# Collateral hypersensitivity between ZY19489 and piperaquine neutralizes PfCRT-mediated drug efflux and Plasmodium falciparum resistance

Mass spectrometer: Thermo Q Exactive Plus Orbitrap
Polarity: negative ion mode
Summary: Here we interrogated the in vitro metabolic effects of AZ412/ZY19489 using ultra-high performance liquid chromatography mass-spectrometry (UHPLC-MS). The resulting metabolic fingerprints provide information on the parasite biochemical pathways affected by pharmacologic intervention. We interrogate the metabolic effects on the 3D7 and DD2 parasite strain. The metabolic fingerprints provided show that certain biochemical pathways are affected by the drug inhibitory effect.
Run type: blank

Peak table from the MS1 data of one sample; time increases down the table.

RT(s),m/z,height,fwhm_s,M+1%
1189,475.318,6.6e4,9,-
1190,607.506,2.1e5,6,41
1190,345.248,2.1e5,7,-
1190,362.245,1.1e5,7,-
1190,269.224,8.6e4,2,-
1190,339.237,6.9e4,7,-
1190,262.145,4.6e5,5,19
1190,290.177,3.7e5,13,-
1190,722.559,2.9e5,4,49
1190,740.511,2.3e5,5,-
1190,509.360,1.7e5,6,-
1190,430.338,1.1e5,4,-
1190,680.596,9.7e4,4,-
1190,307.155,9.7e4,3,-
1190,596.538,9.2e4,3,-
1190,350.282,7.1e4,3,-
1190,295.155,6.5e4,4,-
1191,595.506,2.9e5,4,-
1191,515.368,2.8e5,9,-
1191,422.295,2.1e5,5,-
1191,269.195,2.0e5,6,-
1191,597.522,1.9e5,4,-
1191,649.554,1.6e5,3,-
1191,611.539,1.6e5,5,-
1191,636.533,1.5e5,5,-
1191,255.197,1.5e5,9,-
1191,684.616,1.4e5,4,-
1191,281.176,1.4e5,7,-
1191,692.559,1.4e5,3,-
1191,392.317,1.3e5,17,-
1191,321.255,1.2e5,15,-
1191,309.255,1.1e5,5,-
1191,647.538,1.1e5,3,-
1191,419.256,1.1e5,60,-
1191,640.528,1.1e5,3,-
1191,356.318,1.1e5,6,-
1191,398.274,9.8e4,14,-
1191,373.227,9.2e4,3,-
1191,433.357,8.7e4,3,-
1191,386.328,8.4e4,4,-
1191,459.328,8.2e4,3,-
1191,250.201,8.1e4,3,-
1191,394.271,7.9e4,10,-
1191,626.549,7.7e4,3,-
1191,324.183,7.3e4,3,-
1191,576.512,7.2e4,2,-
1191,555.475,7.2e4,2,-
1191,491.313,7.1e4,9,-
1191,416.245,7.0e4,5,-
1191,653.621,4.4e5,4,47
1191,430.293,1.8e5,5,-
1191,460.324,1.3e5,3,-
1191,675.603,1.2e5,3,-
1191,640.564,9.7e4,2,-
1191,788.545,7.1e4,5,-
1191,443.386,6.8e4,3,-
1191,378.266,6.7e4,2,-
1192,265.181,4.3e5,5,21
1192,372.276,3.4e5,5,-
1192,403.274,3.3e5,5,-
1192,346.203,3.0e5,7,-
1192,543.363,3.0e5,5,28
1192,514.372,1.5e5,7,-
1192,311.187,1.4e5,5,-
1192,329.209,1.3e5,6,-
1192,351.224,1.3e5,5,-
1192,422.275,1.3e5,9,-
1192,463.338,1.2e5,4,-
1192,664.492,1.2e5,3,-
1192,366.248,1.2e5,27,-
1192,627.533,1.1e5,2,-
1192,446.347,1.1e5,5,-
1192,428.322,9.7e4,4,-
1192,405.271,8.4e4,4,-
1192,415.261,7.5e4,5,-
1192,445.308,7.2e4,5,-
1192,340.233,7.0e4,3,-
1193,349.227,4.0e5,5,-
1193,487.301,4.0e5,5,26
1193,328.250,2.5e5,6,-
1193,662.585,2.5e5,5,43
1193,542.367,1.2e5,5,-
1193,277.192,9.1e4,17,-
1193,376.246,8.7e4,3,-
1193,496.413,7.8e4,8,-
1193,293.176,6.4e4,3,-
1193,373.271,4.5e5,7,22
1193,486.305,2.0e5,5,-
1194,421.272,4.8e5,8,-
1194,342.265,1.5e5,8,-
1194,579.473,1.3e5,3,-
1194,314.234,4.4e5,6,18
1194,263.213,3.8e5,5,18
1194,557.491,3.6e5,4,35
1194,422.340,2.5e5,5,-
1194,531.402,2.0e5,5,-
1194,499.376,1.9e5,5,-
1194,540.402,1.8e5,5,-
1194,553.423,1.7e5,5,-
1194,499.412,1.3e5,6,-
1194,251.166,1.0e5,9,-
1194,440.322,8.1e4,10,-
1194,545.380,7.0e4,4,-
1194,375.251,6.2e4,3,-
1195,485.397,5.3e5,3,24
1195,410.256,3.6e5,50,29
1195,350.217,3.6e5,5,-
1195,525.391,3.4e5,5,28
1195,588.485,2.3e5,5,34
1195,544.434,2.2e5,4,-
1195,326.165,2.2e5,5,-
1195,501.392,2.2e5,5,-
1195,250.182,1.9e5,6,-
1195,349.221,1.9e5,6,-
1195,494.397,1.6e5,6,-
1195,364.194,1.5e5,5,-
1195,554.418,1.4e5,4,-
1195,542.418,1.2e5,3,-
1195,540.439,1.1e5,4,-
1195,551.407,1.1e5,4,-
1195,258.208,9.8e4,11,-
1195,579.402,9.7e4,3,-
1195,600.460,9.3e4,3,-
1195,403.282,9.0e4,3,-
1195,530.418,8.9e4,3,-
1195,594.450,8.7e4,3,-
1195,408.200,8.5e4,3,-
1195,443.350,8.5e4,25,-
1195,570.486,7.9e4,2,-
1195,481.365,7.8e4,3,-
1195,569.418,7.7e4,3,-
1195,694.576,7.7e4,4,-
1195,598.481,7.4e4,2,-
1195,282.227,7.3e4,3,-
1195,567.402,6.6e4,2,-
1195,483.342,5.1e5,3,20
1195,390.266,3.4e5,9,23
1195,514.423,3.2e5,3,-
1195,365.282,3.0e5,7,-
1195,334.209,2.7e5,5,-
1195,596.465,2.7e5,4,31
1195,291.198,2.4e5,5,-
1195,581.418,2.2e5,5,-
1195,584.465,2.0e5,5,-
1195,515.407,2.0e5,7,-
1195,459.345,1.9e5,5,-
1195,317.201,1.8e5,5,-
1195,582.450,1.8e5,5,-
1195,529.386,1.7e5,5,-
1195,583.434,1.6e5,5,-
1195,389.303,1.5e5,4,-
1195,598.444,1.3e5,4,-
1195,556.434,1.1e5,5,-
1195,386.211,1.1e5,7,-
1195,363.197,1.0e5,3,-
1195,624.460,1.0e5,3,-
1195,404.265,1.0e5,3,-
1195,413.274,9.4e4,7,-
1195,471.362,9.3e4,5,-
1195,528.475,9.0e4,13,-
1195,510.392,8.9e4,5,-
1195,381.313,8.3e4,8,-
1195,527.371,8.3e4,3,-
1195,610.445,8.0e4,3,-
1195,608.465,7.3e4,2,-
1195,407.204,6.8e4,2,-
1196,511.376,3.4e5,5,28
1196,644.382,2.8e5,5,37
1196,428.277,1.2e5,6,-
1196,580.434,9.3e4,5,-
1196,316.229,9.2e4,9,-
1196,495.381,8.0e4,6,-
1197,401.258,2.8e5,6,34
1197,510.428,8.9e4,2,-
1197,400.319,8.6e4,4,-
1197,480.381,8.3e4,2,-
1197,509.396,7.0e4,3,-
1197,454.301,6.9e4,10,-
1197,471.381,2.9e5,7,31
1197,426.323,1.9e5,6,-
1197,586.481,1.4e5,5,-
1197,539.407,1.1e5,7,-
1197,568.433,9.3e4,4,-
1197,568.471,7.5e4,2,-
1197,398.311,7.0e4,11,-
1197,491.350,6.1e4,15,-
1198,279.244,5.3e5,5,18
1198,483.381,2.1e5,6,-
1198,307.156,9.2e4,5,-
1198,333.255,8.4e4,49,-
1198,463.391,7.4e4,4,-
1198,401.266,6.6e4,9,-
1198,428.285,6.1e4,7,-
1198,324.255,2.6e5,6,-
1198,426.251,1.8e5,7,-
1198,385.234,9.1e4,4,-
1198,431.256,8.0e4,28,-
1198,394.308,7.9e4,3,-
1198,415.261,7.3e4,5,-
1198,346.224,6.5e4,9,-
1198,409.243,6.5e4,8,-
1198,400.271,5.8e4,4,-
1199,428.314,2.3e5,6,-
1199,451.355,2.1e5,7,-
1199,302.234,1.9e5,6,-
1199,567.439,1.9e5,6,-
1199,445.272,1.0e5,52,-
1199,402.229,7.7e4,4,-
1199,311.198,7.2e4,8,-
1199,339.237,6.9e4,4,-
1199,561.392,6.9e4,3,-
1199,616.363,4.7e5,5,34
1199,388.233,2.0e5,5,-
1199,292.205,1.8e5,5,-
1199,368.292,1.0e5,5,-
1199,387.237,9.0e4,3,-
1199,455.277,8.8e4,11,-
1199,320.200,8.1e4,10,-
1199,441.371,8.0e4,5,-
1199,341.281,6.9e4,3,-
1200,309.255,1.4e5,6,-
1201,285.219,4.0e5,6,17
1201,345.240,3.9e5,5,-
1201,370.216,3.8e5,5,25
1201,475.355,1.5e5,6,-
1201,668.394,1.4e5,3,-
1201,271.192,1.3e5,4,-
1201,431.313,1.0e5,6,-
1201,385.179,9.9e4,7,-
1201,617.455,9.7e4,3,-
1201,448.175,9.3e4,3,-
1201,712.493,8.5e4,3,-
1201,481.292,6.0e4,11,-
1201,362.217,5.9e4,5,-
1201,421.156,4.3e5,5,22
1201,308.224,3.7e5,13,21
1201,523.412,2.3e5,12,31
1201,369.313,2.3e5,8,-
1201,414.229,1.4e5,6,-
1201,283.192,1.1e5,15,-
1201,355.169,1.0e5,3,-
1201,612.332,8.9e4,3,-
1201,411.360,8.7e4,11,-
1201,455.422,8.5e4,11,-
1201,288.197,8.0e4,3,-
1201,415.355,7.8e4,11,-
1201,424.308,7.2e4,11,-
1201,306.172,7.0e4,7,-
1201,276.197,6.6e4,3,-
1201,402.286,6.6e4,7,-
1201,493.293,6.3e4,8,-
1201,476.303,6.1e4,5,-
1201,313.239,6.1e4,7,-
1202,397.272,4.6e5,31,21
1202,308.200,4.1e5,5,18
1202,663.331,1.0e5,2,-
1202,700.989,9.8e4,3,-
1202,413.232,9.3e4,3,-
1202,386.235,8.7e4,9,-
1202,440.258,8.2e4,3,-
1202,400.249,7.4e4,6,-
1202,347.256,7.4e4,2,-
1202,269.249,7.0e4,12,-
1202,499.376,6.9e4,2,-
1202,428.245,6.6e4,4,-
1202,309.191,6.2e4,3,-
1202,373.250,5.8e4,6,-
1202,479.386,4.5e5,6,31
1202,318.208,2.8e5,13,-
1202,253.218,2.4e5,11,-
1202,496.413,9.2e4,5,-
1202,336.196,8.4e4,5,-
1202,267.160,7.8e4,3,-
1202,337.258,6.9e4,7,-
1202,440.266,6.9e4,8,-
1202,423.360,5.6e4,5,-
1203,379.261,3.1e5,34,25
1203,365.318,2.2e5,5,-
1203,357.196,2.1e5,5,-
1203,384.215,8.4e4,3,-
1203,387.243,3.4e5,6,-
1203,372.232,3.3e5,7,-
1203,330.208,3.1e5,7,24
1203,403.274,1.8e5,9,-
1203,414.261,1.3e5,7,-
1203,474.371,1.1e5,6,-
1203,418.292,9.1e4,6,-
1203,374.229,8.9e4,6,-
1203,350.198,6.9e4,8,-
1203,436.319,6.5e4,3,-
1203,359.193,6.0e4,3,-
1204,437.303,3.5e5,46,32
1204,373.235,1.8e5,7,-
1204,439.282,1.8e5,39,-
1204,307.203,1.1e5,14,-
1204,389.240,9.3e4,5,-
1204,367.297,8.6e4,44,-
1204,394.279,7.8e4,12,-
1204,447.324,7.4e4,7,-
1204,329.217,6.7e4,4,-
1204,385.344,6.7e4,4,-
1204,375.243,6.2e4,7,-
1204,379.297,5.8e4,4,-
1205,306.208,2.7e5,6,-
1205,383.329,2.7e5,6,23
1205,356.264,1.1e5,10,-
1205,360.259,8.9e4,5,-
1205,331.233,7.7e4,6,-
1205,401.281,7.1e4,11,-
1205,441.253,6.0e4,2,-
1205,452.266,5.8e4,12,-
1205,252.197,3.1e5,15,-
1205,385.308,2.5e5,7,-
1205,358.316,1.1e5,7,-
1205,353.318,8.2e4,14,-
1205,469.292,7.3e4,15,-
1206,288.218,2.8e5,6,-
1206,367.224,5.8e4,7,-
1206,295.239,1.8e5,11,-
1206,525.428,1.5e5,18,-
1206,430.293,8.0e4,14,-
1206,426.287,7.1e4,9,-
1206,388.308,6.4e4,3,-
1207,696.317,4.3e5,12,26
1207,283.239,4.1e5,6,20
1207,370.260,3.7e5,21,-
1207,344.224,2.3e5,14,-
1207,356.281,1.7e5,7,-
1207,359.212,1.6e5,6,-
1207,422.340,1.3e5,7,-
1207,469.438,1.1e5,19,-
1207,327.218,1.1e5,5,-
1207,475.225,1.0e5,6,-
1207,459.203,8.6e4,5,-
1207,440.322,8.6e4,13,-
1207,298.239,8.2e4,13,-
1207,405.240,8.0e4,6,-
1207,331.240,7.4e4,4,-
1207,430.301,6.9e4,7,-
1207,507.308,6.7e4,3,-
1207,403.261,1.6e5,15,-
1207,393.349,1.2e5,6,-
1207,472.412,8.2e4,7,-
1207,415.260,7.1e4,10,-
1207,477.370,6.3e4,6,-
1208,335.271,4.5e5,14,23
1208,398.211,2.8e5,5,-
1208,484.376,2.5e5,5,-
1208,250.182,2.1e5,14,-
1208,386.292,1.9e5,5,-
1208,319.216,1.2e5,3,-
1208,526.459,1.2e5,37,-
1208,467.277,9.9e4,27,-
1208,429.326,9.7e4,6,-
1208,400.208,8.4e4,2,-
1208,483.308,8.3e4,26,-
1208,434.292,7.1e4,7,-
1208,482.361,6.2e4,4,-
1209,408.276,5.2e5,6,22
1209,250.145,3.6e5,9,-
1209,422.256,3.2e5,6,21
1209,391.261,2.3e5,29,27
1209,451.282,2.0e5,44,29
1209,429.334,1.9e5,26,-
1209,391.256,1.1e5,10,-
1209,306.045,8.5e4,22,-
1209,448.271,7.8e4,21,-
1209,478.318,7.5e4,3,-
1209,542.454,7.2e4,13,-
1209,426.298,7.0e4,17,-
1209,424.327,6.1e4,3,-
1209,299.190,5.3e5,5,16
1209,441.298,3.4e5,10,22
1209,470.397,3.1e5,6,29
1209,322.203,2.8e5,13,19
1209,490.366,1.2e5,5,-
1209,326.209,1.1e5,4,-
1209,527.443,1.0e5,10,-
1209,466.848,1.0e5,3,-
1209,386.275,1.0e5,10,-
1209,489.214,9.8e4,5,-
1209,494.397,8.7e4,5,-
1209,345.219,8.3e4,31,-
1209,441.407,8.1e4,8,-
1209,467.386,7.7e4,4,-
1209,416.245,7.6e4,15,-
1210,527.434,4.4e5,3,37
1210,492.890,2.8e5,5,-
1210,316.908,1.4e5,5,-
1210,371.234,1.3e5,5,-
1210,397.230,1.1e5,3,-
1210,396.234,9.9e4,3,-
1210,473.396,9.6e4,7,-
1210,356.301,9.1e4,3,-
1210,329.223,7.8e4,4,-
1210,293.176,5.8e4,6,-
1210,486.898,3.9e5,5,-
1210,432.868,3.4e5,5,-
1210,418.293,2.0e5,6,-
1210,318.905,1.9e5,5,-
